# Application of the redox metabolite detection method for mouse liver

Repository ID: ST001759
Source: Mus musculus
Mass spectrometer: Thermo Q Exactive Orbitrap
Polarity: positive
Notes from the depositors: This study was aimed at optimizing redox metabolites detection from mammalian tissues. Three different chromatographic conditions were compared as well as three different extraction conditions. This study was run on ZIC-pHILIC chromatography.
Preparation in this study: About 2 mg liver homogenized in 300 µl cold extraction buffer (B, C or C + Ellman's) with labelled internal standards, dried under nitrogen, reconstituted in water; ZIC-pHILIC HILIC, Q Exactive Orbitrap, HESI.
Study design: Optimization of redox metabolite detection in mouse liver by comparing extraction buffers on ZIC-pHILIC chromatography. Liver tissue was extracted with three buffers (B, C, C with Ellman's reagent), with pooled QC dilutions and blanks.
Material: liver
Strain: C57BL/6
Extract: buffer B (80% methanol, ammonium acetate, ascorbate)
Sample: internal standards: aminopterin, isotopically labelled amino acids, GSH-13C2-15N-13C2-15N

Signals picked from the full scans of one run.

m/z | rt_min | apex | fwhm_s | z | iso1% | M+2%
75.094 | 8.94 | 4.4e4 | 34 | - | - | -
98.984 | 8.97 | 1.7e5 | 7 | - | - | -
445.162 | 8.97 | 1.7e5 | 12 | - | - | -
465.098 | 8.97 | 1.4e5 | 9 | - | - | -
258.219 | 8.97 | 1.3e5 | 12 | - | - | -
620.081 | 8.97 | 1.3e5 | 16 | - | - | -
387.035 | 8.97 | 1.2e5 | 16 | - | - | -
495.067 | 8.97 | 1.2e5 | 22 | - | - | -
144.066 | 8.97 | 1.2e5 | 51 | - | - | -
758.567 | 8.97 | 1.1e5 | 9 | - | - | -
247.129 | 8.97 | 1.1e5 | 10 | - | - | -
203.103 | 8.97 | 7.4e4 | 7 | - | - | -
538.163 | 8.97 | 5.9e4 | 15 | - | - | -
566.079 | 8.97 | 4.1e4 | 10 | - | - | -
149.060 | 8.97 | 3.8e4 | 13 | - | - | -
127.032 | 8.99 | 1.8e5 | 10 | - | - | -
395.024 | 8.99 | 1.8e5 | 12 | - | - | -
458.168 | 8.99 | 7.4e4 | 18 | - | - | -
459.184 | 8.99 | 7.0e4 | 10 | - | - | -
115.112 | 8.99 | 6.6e4 | 37 | - | - | -
86.096 | 8.99 | 6.2e4 | 22 | - | - | -
374.064 | 8.99 | 6.0e4 | 25 | - | - | -
570.457 | 8.99 | 5.7e4 | 30 | - | - | -
294.227 | 8.99 | 5.4e4 | 36 | - | - | -
320.091 | 8.99 | 5.2e4 | 10 | - | - | -
358.980 | 8.99 | 5.0e4 | 55 | - | - | -
577.158 | 9.02 | 1.4e5 | 13 | - | - | -
605.172 | 9.02 | 1.4e5 | 9 | - | - | -
126.015 | 9.02 | 9.5e4 | 27 | - | - | -
270.010 | 9.02 | 8.5e4 | 10 | - | - | -
535.122 | 9.02 | 7.6e4 | 7 | - | - | -
97.027 | 9.02 | 7.0e4 | 19 | - | - | -
870.107 | 9.02 | 6.4e4 | 9 | - | - | -
588.446 | 9.02 | 5.9e4 | 6 | - | - | -
117.102 | 9.02 | 5.4e4 | 67 | - | - | -
355.110 | 9.02 | 5.3e4 | 10 | - | - | -
126.055 | 9.02 | 4.7e4 | 10 | - | - | -
611.183 | 9.02 | 4.6e4 | 34 | - | - | -
284.106 | 9.04 | 1.6e5 | 15 | - | - | -
149.080 | 9.04 | 1.6e5 | 4 | - | - | -
